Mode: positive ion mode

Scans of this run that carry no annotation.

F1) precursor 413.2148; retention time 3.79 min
dominant [70-100%] | 413.2127
minor [10-30%] | 411.2030 / 411.2343 / 377.2325
trace [0-10%] | 393.2609 / 93.0704 / 173.0944 / 223.1286 / 379.2541 / 283.1586 / 259.0933 / 179.1088 / 123.0798 / 166.0877

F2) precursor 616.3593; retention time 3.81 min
dominant [70-100%] | 614.3259 / 540.0062 / 477.9875 / 331.9573 / 133.0854 / 245.9391 / 475.9930 / 290.9261 / 289.9440 / 393.9699
major [30-70%] | 124.0798 / 221.1380 / 177.1133 / 455.9960

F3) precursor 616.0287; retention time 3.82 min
dominant [70-100%] | 177.1131 / 89.0600 / 267.9367 / 133.0874
major [30-70%] | 210.1160 / 614.0125 / 475.9968 / 613.3401 / 351.9563 / 413.9760 / 311.9532 / 614.3268 / 204.9741 / 246.9177

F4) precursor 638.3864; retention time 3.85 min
dominant [70-100%] | 177.1131 / 133.0853
major [30-70%] | 221.1359 / 635.3441 / 636.3652 / 89.0599
minor [10-30%] | 636.3177 / 199.1225 / 351.2141 / 87.0430 / 185.0759 / 134.0917 / 636.2838 / 635.6762

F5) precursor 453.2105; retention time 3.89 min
dominant [70-100%] | 451.2669 / 453.2095
major [30-70%] | 335.1847
minor [10-30%] | 209.0777
trace [0-10%] | 393.2286 / 251.1297 / 235.0996 / 450.2596 / 255.1252 / 433.2544 / 377.1926 / 351.2131 / 207.1413 / 207.0995

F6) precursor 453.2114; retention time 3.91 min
dominant [70-100%] | 451.2645
major [30-70%] | 453.2098
minor [10-30%] | 335.1808 / 209.0785 / 393.2262
trace [0-10%] | 251.1262 / 433.2588 / 225.1133 / 125.0917 / 450.2470 / 309.1574 / 336.1876 / 151.1105 / 450.2194

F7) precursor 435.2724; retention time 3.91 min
dominant [70-100%] | 435.2702
minor [10-30%] | 433.2591 / 433.2228
trace [0-10%] | 319.1521 / 227.1276 / 320.1525 / 231.1215 / 251.1280 / 401.2128 / 417.2256 / 383.2115 / 209.1504 / 207.0941 / 377.2377

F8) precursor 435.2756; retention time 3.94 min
dominant [70-100%] | 435.2699
minor [10-30%] | 433.2552 / 433.2197
trace [0-10%] | 319.1528 / 231.1172 / 213.1101 / 245.1430 / 227.1377 / 417.2624 / 401.2138 / 415.2276 / 97.1023 / 85.0629 / 355.2136

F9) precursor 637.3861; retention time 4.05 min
dominant [70-100%] | 635.3743
major [30-70%] | 177.1141 / 637.3932
minor [10-30%] | 133.0879 / 87.0414 / 89.0585 / 634.3572 / 119.0862 / 258.1511 / 367.2048 / 635.2978 / 223.9924 / 355.2361 / 307.1819

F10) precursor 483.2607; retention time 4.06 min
dominant [70-100%] | 483.2566
major [30-70%] | 481.2363
minor [10-30%] | 123.0435 / 85.0609 / 369.1979 / 480.3034 / 321.1648 / 325.2387 / 267.1198 / 151.1036 / 182.1103 / 133.0841
trace [0-10%] | 451.2570 / 211.1709

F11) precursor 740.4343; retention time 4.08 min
dominant [70-100%] | 184.0752
major [30-70%] | 740.4383
minor [10-30%] | 738.3817 / 738.4375 / 185.0751 / 737.4776 / 407.2426 / 585.1964
trace [0-10%] | 211.0330 / 216.0736 / 222.0916 / 263.0839 / 327.9241 / 420.2501

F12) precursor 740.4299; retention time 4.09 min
dominant [70-100%] | 184.0735 / 740.4341
minor [10-30%] | 125.0024 / 349.1600 / 738.4617 / 738.3774 / 738.4132 / 737.3857 / 737.4687 / 351.1819 / 452.2227 / 737.4356 / 367.2060
trace [0-10%] | 309.1730

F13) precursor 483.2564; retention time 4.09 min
dominant [70-100%] | 483.2582
major [30-70%] | 481.2461
minor [10-30%] | 433.2650 / 163.1087 / 123.0397 / 463.2445 / 270.1442 / 481.3204 / 111.0810 / 423.2079 / 127.0741 / 445.2908 / 228.1413 / 167.0783

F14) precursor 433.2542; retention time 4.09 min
dominant [70-100%] | 433.2574
major [30-70%] | 245.1379 / 415.2284
minor [10-30%] | 227.1259 / 431.2353 / 397.2257 / 416.2382 / 431.3008 / 246.1434 / 171.1002 / 417.2586 / 189.1120
trace [0-10%] | 249.1446 / 111.0820

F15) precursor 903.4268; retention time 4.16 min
dominant [70-100%] | 471.1906
minor [10-30%] | 472.1956 / 301.0958
trace [0-10%] | 903.4266 / 245.0689 / 455.2287 / 263.0810 / 227.0577 / 473.1978 / 319.1043 / 209.0515 / 415.1564 / 453.1821 / 475.1880

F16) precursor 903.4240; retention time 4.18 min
dominant [70-100%] | 471.1901
minor [10-30%] | 472.1934 / 903.4257
trace [0-10%] | 245.0697 / 263.0795 / 301.0937 / 227.0580 / 455.2244 / 473.1991 / 209.0505 / 283.0826 / 477.2102

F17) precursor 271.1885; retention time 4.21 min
dominant [70-100%] | 271.1866
minor [10-30%] | 249.1091
trace [0-10%] | 153.1241 / 237.1444 / 239.1131 / 159.1162 / 215.1822 / 250.1168 / 167.1403 / 265.0869 / 247.0839 / 175.0400 / 203.1212 / 255.1989

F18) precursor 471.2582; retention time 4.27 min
dominant [70-100%] | 471.2626
minor [10-30%] | 181.1195 / 469.2791 / 469.2295 / 452.3380 / 111.0455 / 227.1299 / 468.2294 / 277.1782 / 371.1752 / 455.3370 / 331.1476 / 187.1485 / 289.1759

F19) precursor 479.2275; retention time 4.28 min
dominant [70-100%] | 477.2752
minor [10-30%] | 251.1273 / 443.2661 / 183.0975 / 123.0790 / 459.3022 / 463.2663 / 201.0900 / 280.1692 / 476.2720 / 161.0922 / 211.0922 / 356.1899 / 137.0932

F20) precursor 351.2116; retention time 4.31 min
dominant [70-100%] | 351.2151
minor [10-30%] | 349.2002 / 93.0675 / 223.1249
trace [0-10%] | 305.1454 / 349.1593 / 233.1878 / 249.1466 / 317.2122 / 335.2173 / 301.1774 / 83.0879 / 95.0835 / 111.0789

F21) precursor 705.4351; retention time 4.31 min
dominant [70-100%] | 705.4380
major [30-70%] | 703.3558
minor [10-30%] | 703.4090 / 125.0976 / 702.3835 / 283.1494 / 240.0910 / 375.2148 / 199.0662 / 351.2120 / 363.1765 / 378.1349 / 701.4040 / 184.0690

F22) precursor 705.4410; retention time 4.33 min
dominant [70-100%] | 705.4380
minor [10-30%] | 703.4308 / 353.1904 / 377.1918 / 703.3793 / 184.0737 / 351.2305
trace [0-10%] | 545.2355 / 702.3441 / 703.3425 / 517.3449 / 433.2623 / 480.1720 / 690.2128

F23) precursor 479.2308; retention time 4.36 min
dominant [70-100%] | 479.2271 / 477.2835
minor [10-30%] | 477.2469 / 93.0714 / 476.2706 / 109.1006 / 284.3001 / 251.1169 / 177.0910 / 123.0407 / 293.1443 / 459.2722 / 267.1185 / 182.1258

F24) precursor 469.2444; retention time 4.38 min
dominant [70-100%] | 469.2422
minor [10-30%] | 467.2557 / 467.2317 / 466.2462 / 453.2773
trace [0-10%] | 99.0434 / 466.2806 / 451.2693 / 267.1606 / 85.0636 / 243.1229 / 97.1025 / 125.0573 / 179.1434

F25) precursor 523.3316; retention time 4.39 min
dominant [70-100%] | 521.3426
major [30-70%] | 521.2750
minor [10-30%] | 520.3362 / 520.2917 / 218.0771 / 107.0828
trace [0-10%] | 123.0393 / 188.1359 / 191.1105 / 341.1845 / 123.0260 / 135.1160 / 133.0817 / 267.1352

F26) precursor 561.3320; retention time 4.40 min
dominant [70-100%] | 561.3363
major [30-70%] | 559.3229
minor [10-30%] | 143.1067 / 505.3148 / 558.2753 / 283.1448 / 245.1375 / 367.2245 / 559.2543 / 395.1806 / 541.2466 / 364.2140 / 447.2741
trace [0-10%] | 383.2204

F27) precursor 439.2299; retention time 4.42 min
dominant [70-100%] | 439.2292
minor [10-30%] | 437.2765 / 437.2425 / 436.2711 / 125.0980
trace [0-10%] | 195.1036 / 405.2908 / 111.0844 / 239.1270 / 267.1637 / 183.0782 / 279.1610 / 225.1103 / 197.0485

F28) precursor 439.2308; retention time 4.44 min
dominant [70-100%] | 439.2290
minor [10-30%] | 437.2528 / 436.2729
trace [0-10%] | 437.2157 / 183.0988 / 294.1216 / 249.1561 / 123.0785 / 155.0794 / 250.1175 / 424.1179 / 155.1066 / 229.1459 / 301.1275

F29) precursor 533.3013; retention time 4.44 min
dominant [70-100%] | 531.2968
major [30-70%] | 477.2792 / 249.1486 / 245.1339 / 417.2376 / 143.1089 / 125.0947 / 419.2395
minor [10-30%] | 389.2050 / 455.2139 / 123.0444 / 291.1703 / 335.1799 / 341.1615

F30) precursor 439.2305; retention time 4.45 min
dominant [70-100%] | 439.2297
minor [10-30%] | 437.2759 / 437.2484
trace [0-10%] | 436.2728 / 437.2099 / 123.0811 / 312.1304 / 125.0616 / 162.1029 / 253.1849 / 419.2805 / 135.1158 / 406.3137 / 353.2325

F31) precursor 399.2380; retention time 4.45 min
dominant [70-100%] | 399.2330
minor [10-30%] | 211.1407 / 382.2925 / 227.1311 / 397.2086 / 383.2919 / 193.1217 / 109.0975 / 173.1158 / 106.0877 / 209.1151 / 125.0569 / 171.1033 / 241.1246

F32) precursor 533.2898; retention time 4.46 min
dominant [70-100%] | 531.3006
major [30-70%] | 530.3499 / 531.3633 / 227.1241 / 419.2399
minor [10-30%] | 179.0715 / 369.2331 / 387.2349 / 251.1244 / 370.2249 / 377.1904 / 307.1525 / 307.1855 / 135.0794

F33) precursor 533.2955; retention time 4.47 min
dominant [70-100%] | 533.3018
major [30-70%] | 531.2911
minor [10-30%] | 419.2300 / 517.3038 / 477.2814 / 387.2405 / 515.2946 / 317.2130 / 165.1259 / 531.3668 / 513.2819
trace [0-10%] | 99.0442 / 530.3358 / 333.1959

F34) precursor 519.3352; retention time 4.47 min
dominant [70-100%] | 517.3071
minor [10-30%] | 501.3138 / 375.2368 / 151.0800 / 263.1686 / 165.0928 / 347.1845 / 499.2743 / 516.2760 / 209.1584 / 407.2057 / 465.2983
trace [0-10%] | 502.3309 / 503.3544

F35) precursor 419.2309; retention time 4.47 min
dominant [70-100%] | 227.1251 / 417.2152
major [30-70%] | 245.1349 / 399.2371 / 229.1413 / 417.2560 / 400.2402
minor [10-30%] | 417.3300 / 233.1189 / 223.0935 / 328.0797 / 238.1025 / 231.1359 / 319.1596

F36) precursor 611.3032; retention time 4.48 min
dominant [70-100%] | 611.3035 / 609.3193
minor [10-30%] | 421.2237 / 608.3444 / 555.3306 / 455.2697 / 338.1791 / 552.2966 / 423.1933 / 234.1243 / 591.3136 / 243.1480 / 423.2421 / 261.1488

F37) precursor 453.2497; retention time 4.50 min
dominant [70-100%] | 453.2490
major [30-70%] | 451.2749
minor [10-30%] | 451.2353
trace [0-10%] | 189.1259 / 166.0870 / 450.2841 / 210.1088 / 404.2500 / 175.0729 / 385.2877 / 135.0820 / 335.1849 / 317.1779 / 439.2450

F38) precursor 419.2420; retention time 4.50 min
dominant [70-100%] | 419.2378
minor [10-30%] | 417.2277 / 227.1276 / 399.2325 / 417.2607 / 99.0780
trace [0-10%] | 401.2498 / 229.1367 / 227.1040 / 246.1494 / 255.1299 / 400.2414 / 121.1021 / 83.0822

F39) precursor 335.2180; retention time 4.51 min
dominant [70-100%] | 335.2150
minor [10-30%] | 333.1595 / 141.0924 / 121.0677 / 279.2357 / 164.0165 / 89.0611 / 165.0446 / 267.1493 / 109.0566 / 196.0891 / 225.1510 / 195.1328 / 311.1633

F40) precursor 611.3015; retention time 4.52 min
dominant [70-100%] | 611.3040
major [30-70%] | 609.3275
minor [10-30%] | 608.3519 / 423.1993 / 227.1286
trace [0-10%] | 608.4281 / 593.3677 / 151.0760 / 351.1862 / 609.4045 / 101.0578 / 423.2377 / 207.1324 / 543.3846

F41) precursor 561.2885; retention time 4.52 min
dominant [70-100%] | 559.3218
major [30-70%] | 401.2204 / 373.1820 / 213.1109 / 525.2674
minor [10-30%] | 559.2485 / 543.2833 / 389.1898 / 369.1830 / 189.1074 / 543.3325 / 387.2031 / 388.2003 / 526.2715

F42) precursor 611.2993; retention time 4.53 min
dominant [70-100%] | 611.3040
major [30-70%] | 609.3611 / 609.3297
minor [10-30%] | 437.2095 / 608.3557 / 608.4031 / 608.3259 / 423.2030 / 591.3275 / 349.2009 / 224.0935 / 332.2026 / 556.8393 / 425.2095

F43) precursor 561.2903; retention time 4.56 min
dominant [70-100%] | 559.3187
major [30-70%] | 227.1289 / 415.2366 / 558.3029 / 213.1144 / 373.1877 / 401.2115 / 261.1443 / 227.1546 / 559.3687 / 543.2930 / 397.2249
minor [10-30%] | 285.1531 / 545.3475

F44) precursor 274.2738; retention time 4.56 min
dominant [70-100%] | 274.2768
minor [10-30%] | 256.2650
trace [0-10%] | 255.1707 / 204.1090 / 106.0852 / 190.0937 / 237.1955 / 156.0629 / 230.2443 / 255.2116 / 161.1265 / 119.0898 / 211.1651 / 225.1286

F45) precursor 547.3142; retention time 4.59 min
dominant [70-100%] | 373.2216 / 545.3375 / 529.2963 / 545.2769 / 227.1319
major [30-70%] | 401.2189 / 213.1122 / 359.1986 / 511.2950 / 530.2963 / 509.3122 / 355.2147 / 387.1989 / 141.0888

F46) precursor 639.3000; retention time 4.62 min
dominant [70-100%] | 639.2953
major [30-70%] | 637.3898
minor [10-30%] | 636.4008 / 637.3155 / 637.3572 / 636.3612 / 635.3827 / 227.1207 / 451.1957 / 636.2854 / 241.1143 / 347.1836 / 622.3538 / 497.2632

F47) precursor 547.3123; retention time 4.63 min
dominant [70-100%] | 545.3447 / 227.1255
major [30-70%] | 359.2008 / 511.2926 / 545.3033 / 529.3088 / 387.2081 / 369.2277 / 213.1151 / 125.1016 / 355.2173
minor [10-30%] | 373.2169 / 415.2258 / 341.1915

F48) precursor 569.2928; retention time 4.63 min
dominant [70-100%] | 569.2941
major [30-70%] | 567.3083
minor [10-30%] | 566.3666
trace [0-10%] | 566.3076 / 271.1340 / 227.1484 / 151.0727 / 163.1104 / 231.0930 / 89.0603 / 125.0932 / 415.2372 / 535.3463 / 189.1107

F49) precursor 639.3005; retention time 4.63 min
dominant [70-100%] | 639.2947
major [30-70%] | 637.3274
minor [10-30%] | 437.2182 / 637.4086 / 438.2267 / 636.3943 / 133.0837 / 359.2169 / 123.0764 / 245.1367 / 125.0954 / 325.1980 / 457.2886 / 619.3767

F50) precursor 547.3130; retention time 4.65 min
dominant [70-100%] | 545.2661 / 545.3330 / 529.3062
major [30-70%] | 359.2135 / 251.1308 / 227.1264 / 213.1144 / 513.2836 / 341.1953 / 387.2005 / 149.0969 / 401.2216 / 335.1828 / 530.3174

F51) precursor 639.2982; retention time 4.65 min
dominant [70-100%] | 639.2969
minor [10-30%] | 637.3059 / 637.2214 / 453.2463 / 636.3847 / 349.1987 / 220.1299 / 623.3213 / 637.3513 / 202.1093 / 598.8577 / 279.1278 / 593.3342
trace [0-10%] | 135.0788

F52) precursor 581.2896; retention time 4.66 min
dominant [70-100%] | 579.3483 / 581.2954
minor [10-30%] | 579.2832 / 578.3469 / 463.2627 / 561.3196 / 437.2347 / 267.1562 / 578.3077 / 125.0992
trace [0-10%] | 281.1764 / 561.3531 / 123.0418 / 321.1645

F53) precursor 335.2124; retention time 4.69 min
dominant [70-100%] | 333.2093 / 333.1676
major [30-70%] | 165.1292 / 145.1022
minor [10-30%] | 244.1552 / 283.0853 / 317.1739 / 160.0567 / 223.0945 / 147.1261 / 307.1773 / 205.0257 / 287.2921 / 315.2489

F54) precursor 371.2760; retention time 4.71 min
dominant [70-100%] | 371.2783
minor [10-30%] | 369.3137 / 313.1708 / 369.1958 / 91.0547 / 107.0846
trace [0-10%] | 288.1544 / 253.1412 / 369.3430 / 161.0914 / 144.0859 / 145.0643 / 271.0798 / 83.0873

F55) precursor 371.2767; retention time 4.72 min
dominant [70-100%] | 371.2775
minor [10-30%] | 353.1888
trace [0-10%] | 235.1142 / 369.3527 / 155.1096 / 369.2617 / 369.3126 / 169.0284 / 369.1977 / 263.0775 / 292.1395 / 126.0968 / 121.0968 / 343.1742

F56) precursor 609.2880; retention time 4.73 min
dominant [70-100%] | 609.2888
minor [10-30%] | 607.3778 / 607.3003 / 423.2036
trace [0-10%] | 245.0694 / 435.2013 / 443.1610 / 607.4181 / 606.3519 / 491.2462 / 363.1820 / 111.0796 / 227.0574 / 327.1723

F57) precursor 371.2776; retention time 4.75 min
dominant [70-100%] | 371.2767
minor [10-30%] | 281.2140
trace [0-10%] | 123.0428 / 131.0844 / 151.1120 / 147.1195 / 155.1099 / 173.0631 / 353.3449 / 369.3485 / 125.0917 / 157.0551 / 263.2384 / 251.0915

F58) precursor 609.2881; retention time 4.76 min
dominant [70-100%] | 609.2883
minor [10-30%] | 607.3083 / 607.3478 / 227.1333 / 209.0763
trace [0-10%] | 606.3538 / 421.1819 / 181.1256 / 423.2050 / 606.3927 / 191.1320 / 163.0741 / 605.3893 / 291.1542

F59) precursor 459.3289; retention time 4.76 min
dominant [70-100%] | 459.3296
minor [10-30%] | 457.2737
trace [0-10%] | 457.3124 / 267.1538 / 423.3038 / 249.8997 / 333.2099 / 227.1211 / 252.1897 / 83.0488 / 199.1113 / 431.2798 / 326.1672 / 227.1444

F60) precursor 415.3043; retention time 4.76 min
dominant [70-100%] | 415.3037
trace [0-10%] | 399.2344 / 229.1465 / 413.2334 / 171.1041 / 413.3178 / 285.1522 / 119.0862 / 217.0820 / 258.1332 / 172.1097 / 79.0582 / 413.2831 / 233.1262
